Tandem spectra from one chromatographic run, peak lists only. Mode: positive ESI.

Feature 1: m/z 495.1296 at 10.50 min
495.1304 , 100
477.1198 , 29
339.0874 , 23
321.0768 , 15
478.1238 , 4
340.0919 , 2
293.0830 , 2
303.0670 , 2
322.0814 , 2
451.1411 , 1
338.0796 , 1

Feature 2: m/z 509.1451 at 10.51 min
509.1460 , 100
353.1028 , 38
335.0922 , 36
307.0973 , 22
311.0919 , 16
321.0769 , 11
293.0816 , 10
277.0863 , 8
303.0652 , 7
95.0500 , 6
309.1123 , 6
275.0719 , 4
325.1087 , 4
354.1075 , 4
336.0955 , 4
322.0829 , 3
320.0703 , 3
491.1357 , 3

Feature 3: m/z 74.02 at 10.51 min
56.0506 , 100
57.0711 , 77
53.9031 , 76
66.9211 , 74

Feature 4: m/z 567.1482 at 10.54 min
567.1492 , 100
411.1067 , 30
412.1093 , 2

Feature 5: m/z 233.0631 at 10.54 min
233.0640 , 100
144.9934 , 21
112.0741 , 6
205.1236 , 1
149.0603 , 1
216.0874 , 1
100.8669 , 1

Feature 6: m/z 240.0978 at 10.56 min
240.0991 , 100
194.0933 , 58
212.1038 , 16
166.0984 , 13
95.0612 , 13
196.1089 , 11
222.0880 , 8
60.0455 , 6
195.0967 , 3

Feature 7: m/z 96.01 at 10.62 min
68.0504 , 100
54.0350 , 38
67.0554 , 23
57.8882 , 18

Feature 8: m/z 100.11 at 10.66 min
59.0615 , 100
83.0866 , 97
55.0554 , 45
100.1131 , 27
56.9660 , 20
71.9529 , 11

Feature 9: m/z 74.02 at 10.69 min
56.0506 , 100
70.0053 , 9
54.9700 , 9
50.9191 , 8

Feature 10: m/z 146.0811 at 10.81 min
146.0818 , 100
82.0661 , 56
100.0766 , 39
128.0714 , 36
100.0402 , 8
86.0609 , 7
55.0554 , 6
70.0298 , 4
60.0455 , 4

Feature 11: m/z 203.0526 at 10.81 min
203.0536 , 100
157.0501 , 11
102.0921 , 3
109.8655 , 3
56.0506 , 3

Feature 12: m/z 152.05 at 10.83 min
152.0479 , 100
59.0741 , 18
58.0663 , 15
134.0606 , 5
94.9395 , 1
61.0260 , 1

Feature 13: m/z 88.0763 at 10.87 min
88.0767 , 100
70.0662 , 27
72.0819 , 11
72.0454 , 4

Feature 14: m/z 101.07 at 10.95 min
59.0615 , 100
83.0865 , 22
55.0554 , 13
101.0720 , 8
60.0455 , 5

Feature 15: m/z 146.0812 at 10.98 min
146.0819 , 100
82.0662 , 53
100.0766 , 41
128.0714 , 32
86.0610 , 28
55.0554 , 8
128.0828 , 7
60.0567 , 6
123.9654 , 3

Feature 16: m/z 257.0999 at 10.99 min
257.1002 , 100
239.1038 , 14
124.0398 , 3
240.1033 , 2
156.8088 , 2
173.2129 , 2

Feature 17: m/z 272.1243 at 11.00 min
272.1265 , 100
255.0983 , 16
254.1150 , 4
113.1327 , 2

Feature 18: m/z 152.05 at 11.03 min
152.0478 , 100
59.0741 , 15
58.0663 , 10
89.0908 , 6
136.0149 , 5
106.1170 , 2
89.0608 , 2
134.0603 , 2
149.0726 , 1
137.8339 , 1
93.1052 , 1
88.1071 , 1
138.0731 , 1
71.0812 , 1

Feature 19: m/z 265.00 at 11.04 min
241.9881 , 100
223.9771 , 45
256.0036 , 34

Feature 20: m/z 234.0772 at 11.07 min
234.0778 , 100
144.9935 , 92
174.0768 , 35
112.0739 , 25
175.0798 , 4

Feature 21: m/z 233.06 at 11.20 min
174.0769 , 100
144.9936 , 63
112.0739 , 18

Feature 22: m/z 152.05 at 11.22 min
152.0479 , 100
59.0741 , 14
58.0663 , 13
134.0606 , 3
97.9431 , 1

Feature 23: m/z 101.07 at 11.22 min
59.0615 , 100
83.0866 , 23
55.0555 , 14
74.0976 , 7
60.0454 , 4

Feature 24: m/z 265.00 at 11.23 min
241.9886 , 100
223.9781 , 40
256.0042 , 35

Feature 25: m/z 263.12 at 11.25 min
263.1239 , 100
104.9931 , 28
231.1003 , 3
189.0873 , 2
245.0526 , 2
109.8898 , 1
72.0286 , 1
112.8565 , 1

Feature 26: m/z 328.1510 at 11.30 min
328.1515 , 100
227.1034 , 58
98.9850 , 23
174.9931 , 10
114.0558 , 7
183.1144 , 5
228.1064 , 4
176.9898 , 4
185.0930 , 4
210.1248 , 4

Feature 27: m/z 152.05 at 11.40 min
152.0479 , 100
59.0741 , 15
58.0663 , 12
134.0608 , 2
89.0609 , 2
134.0971 , 1

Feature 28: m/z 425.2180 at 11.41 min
425.2181 , 100
343.1919 , 54
389.1978 , 49
407.2071 , 33
325.1815 , 28
371.1852 , 24
361.2022 , 10
173.1336 , 8
353.1774 , 7
88.1022 , 5
120.0721 , 5

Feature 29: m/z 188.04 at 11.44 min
88.0225 , 100
188.0362 , 69
124.0376 , 39
83.0865 , 14
96.0066 , 6
142.0873 , 5

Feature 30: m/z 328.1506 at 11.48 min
328.1515 , 100
227.1034 , 57
196.0726 , 13
98.9850 , 9
114.0557 , 8
210.1244 , 4
228.1066 , 4
185.0927 , 4
183.1133 , 3
174.9925 , 3
282.1451 , 3
238.1186 , 3

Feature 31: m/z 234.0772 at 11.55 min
234.0782 , 100
144.9936 , 87
112.0741 , 20

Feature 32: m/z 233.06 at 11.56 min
144.9937 , 100
112.0741 , 21
174.0769 , 19
103.0400 , 5
88.0229 , 5

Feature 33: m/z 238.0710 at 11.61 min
238.0719 , 100
192.0663 , 62
109.0292 , 38
154.0506 , 21
164.0711 , 20
97.0292 , 9
210.0775 , 5
193.0697 , 3
142.0502 , 3
81.0348 , 3

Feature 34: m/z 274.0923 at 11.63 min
130.0505 , 100
238.0720 , 85
256.0824 , 49
97.0293 , 44
226.0720 , 33
274.0937 , 33
142.0504 , 18
192.0666 , 14
109.0291 , 7
127.0397 , 7
239.0746 , 7
84.0453 , 5
233.0633 , 5
131.0536 , 4
114.0555 , 4

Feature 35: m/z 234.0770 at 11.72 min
234.0778 , 100
144.9935 , 90
112.0742 , 21

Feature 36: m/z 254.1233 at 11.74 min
191.0921 , 100
117.0553 , 33
161.0814 , 29
173.0814 , 29
98.9851 , 17
99.0451 , 16
237.0968 , 13
73.0295 , 7
103.0761 , 7
192.0957 , 6
213.9934 , 5
119.0708 , 4

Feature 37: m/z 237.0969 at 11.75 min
117.0554 , 100
99.0450 , 96
73.0294 , 79
173.0817 , 74
161.0813 , 63
191.0923 , 44
220.0820 , 42
103.0765 , 38
192.0664 , 37
59.0503 , 31
109.0294 , 30
218.1034 , 28
103.0398 , 24
119.0710 , 20
154.0506 , 10
159.0658 , 10
87.0452 , 9
55.0190 , 7

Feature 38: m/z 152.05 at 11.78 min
152.0479 , 100
59.0741 , 14
58.0663 , 12
89.0604 , 3
134.0610 , 2
61.9378 , 1

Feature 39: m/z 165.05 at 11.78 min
142.0355 , 100
119.0195 , 29
74.0247 , 27
160.0462 , 16
124.0253 , 10
137.0304 , 9
143.0374 , 7
75.0274 , 7

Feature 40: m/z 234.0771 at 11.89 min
234.0780 , 100
144.9936 , 88
112.0742 , 24

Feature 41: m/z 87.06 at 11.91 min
69.0346 , 100
70.0379 , 11
68.0506 , 5
53.0034 , 5

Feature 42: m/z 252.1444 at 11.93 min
252.1450 , 100
98.9850 , 31
104.1078 , 26
132.1022 , 5
59.0502 , 2
119.8430 , 2
232.0771 , 2
126.0505 , 2
175.8279 , 2

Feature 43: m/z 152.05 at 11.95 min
152.0477 , 100
59.0741 , 16
58.0662 , 11
93.9375 , 1
89.0608 , 1
83.8706 , 1

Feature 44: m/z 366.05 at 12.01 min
175.0302 , 100
161.0142 , 96
263.0101 , 91
277.0613 , 63
366.0486 , 62
203.0547 , 61
219.0199 , 50
149.9985 , 47
148.0064 , 40
205.0403 , 38
322.0588 , 36
185.0425 , 20
248.0599 , 17
204.0090 , 17
233.0708 , 17
354.0483 , 14
206.9962 , 13
203.0367 , 13

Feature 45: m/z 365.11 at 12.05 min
365.1075 , 100
175.0300 , 19
161.0139 , 13
277.0627 , 9
203.0555 , 8
263.0114 , 7
185.0434 , 7
149.9987 , 6
205.0418 , 4
148.0067 , 4
219.0203 , 3
248.0590 , 3
322.0608 , 2
233.0736 , 2
146.9987 , 2
220.0278 , 2
292.7422 , 2
302.2384 , 1

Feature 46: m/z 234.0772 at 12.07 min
234.0779 , 100
144.9936 , 79
112.0742 , 18

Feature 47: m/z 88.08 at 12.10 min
88.0767 , 100
70.0662 , 29
70.0379 , 8
72.0819 , 8
72.0454 , 4
69.0347 , 1
53.0033 , 1

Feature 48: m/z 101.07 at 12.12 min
59.0615 , 100
83.0865 , 21
55.0554 , 14
101.0718 , 10
74.0975 , 8
74.0612 , 8

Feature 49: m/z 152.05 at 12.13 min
152.0477 , 100
59.0741 , 19
58.0663 , 14
145.9029 , 1
57.9181 , 1

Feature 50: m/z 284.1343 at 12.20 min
62.0612 , 100
60.0456 , 37
114.9623 , 7
267.0214 , 7
241.9878 , 4
188.0167 , 4

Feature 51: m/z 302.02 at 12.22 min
302.0206 , 100
112.1003 , 85
243.0079 , 21
70.0662 , 20
229.9995 , 16
114.9360 , 14
174.0094 , 14
90.9485 , 14
72.9382 , 13
71.9304 , 12
62.0611 , 11
132.9462 , 11
261.0176 , 11
130.9669 , 10
99.9489 , 5
116.9517 , 5
157.0065 , 5
241.0042 , 4

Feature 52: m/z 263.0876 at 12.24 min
130.0506 , 100
144.0662 , 16
263.0885 , 12
235.0932 , 6

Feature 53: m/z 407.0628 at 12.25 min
346.0110 , 100
62.0612 , 59
302.0204 , 45
407.0633 , 9
347.0133 , 8
112.1005 , 4

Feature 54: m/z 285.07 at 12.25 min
285.0702 , 100
62.0612 , 25
60.0455 , 21
257.0754 , 12
241.9885 , 4
267.0197 , 2
211.0693 , 2
152.0331 , 2
239.0650 , 1

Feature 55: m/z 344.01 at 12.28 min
300.0252 , 100
112.1003 , 29
302.0204 , 21
112.9405 , 10
172.0142 , 9
301.0279 , 8
130.9510 , 7
70.9430 , 6
228.0048 , 6

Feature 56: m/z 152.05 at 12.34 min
152.0479 , 100
59.0741 , 16
58.0663 , 11
89.0607 , 1

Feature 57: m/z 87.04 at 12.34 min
69.0346 , 100
70.0662 , 99
70.0379 , 12
53.0033 , 12
68.0506 , 4

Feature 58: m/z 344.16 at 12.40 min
62.0612 , 100
300.0255 , 43
112.1003 , 15
172.0142 , 6
241.0124 , 5
302.0206 , 5

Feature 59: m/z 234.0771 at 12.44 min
234.0778 , 100
144.9936 , 86
112.0739 , 23
118.0615 , 8

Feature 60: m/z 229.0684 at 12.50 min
229.0692 , 100
70.0662 , 19
83.0866 , 2
132.0661 , 2
101.0609 , 2

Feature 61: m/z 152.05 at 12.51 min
152.0479 , 100
59.0741 , 17
58.0663 , 13
148.8397 , 1

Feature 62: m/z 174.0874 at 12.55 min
114.0558 , 100
70.0662 , 55
174.0889 , 42
98.9848 , 13
128.0713 , 9
71.0502 , 7
60.0567 , 6

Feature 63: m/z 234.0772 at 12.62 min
234.0777 , 100
144.9935 , 90
112.0740 , 19

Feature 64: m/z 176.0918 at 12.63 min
176.0921 , 100
116.0713 , 64
98.0609 , 48
87.0450 , 44
140.0712 , 28
90.0559 , 15
159.9986 , 13
149.0239 , 8
159.0146 , 7
98.9849 , 5
158.0810 , 5

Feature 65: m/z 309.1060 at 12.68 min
60.0567 , 100
309.1063 , 85
237.0854 , 71
281.1122 , 44
59.0615 , 43
193.0954 , 6
208.0593 , 6
207.0742 , 6

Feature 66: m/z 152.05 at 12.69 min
152.0478 , 100
59.0741 , 18
58.0663 , 13
134.0603 , 2
89.0265 , 1
74.0202 , 1
87.0638 , 1
54.0197 , 1

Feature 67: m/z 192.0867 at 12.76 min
192.0875 , 100
132.0661 , 80
146.0818 , 38
88.0399 , 5
114.0559 , 5
97.9901 , 4
176.8318 , 4

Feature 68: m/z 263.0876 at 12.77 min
130.0505 , 100
104.9933 , 21
245.1145 , 16
263.0873 , 9
228.0868 , 8
235.0930 , 5

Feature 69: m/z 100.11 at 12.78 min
59.0615 , 100
83.0865 , 54
55.0554 , 23
100.1130 , 14
56.9659 , 12
71.9527 , 10
60.0455 , 5

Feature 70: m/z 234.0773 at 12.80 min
234.0777 , 100
144.9935 , 78
112.0741 , 23
118.0614 , 4
182.0501 , 4

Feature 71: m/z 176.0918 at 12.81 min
176.0924 , 100
116.0713 , 62
98.0609 , 44
87.0450 , 43
140.0712 , 28
159.9989 , 15
90.0559 , 13
149.0239 , 7
159.0148 , 6
98.9849 , 3

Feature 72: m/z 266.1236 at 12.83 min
248.1137 , 100
266.1248 , 28
230.1027 , 14
241.9882 , 5
249.1168 , 5

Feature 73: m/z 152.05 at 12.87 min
152.0478 , 100
59.0741 , 16
58.0661 , 13
89.0603 , 2
134.0604 , 2

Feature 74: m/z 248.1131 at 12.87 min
248.1137 , 100
230.1025 , 26
182.0818 , 14
132.0659 , 9
98.0610 , 9
212.0921 , 8
116.0715 , 5
86.0608 , 4
97.0294 , 3
161.0963 , 3
70.0288 , 2
87.0448 , 2

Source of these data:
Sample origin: Caulobacter_sp
Acquired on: Q Exactive
Preparation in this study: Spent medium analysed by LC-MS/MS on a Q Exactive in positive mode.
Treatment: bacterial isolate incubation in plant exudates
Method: Q Exactive, positive mode, LC-MS/MS
Material: spent medium
Strain: URHA0033
Study: Avena isolates exudates uptake
Repository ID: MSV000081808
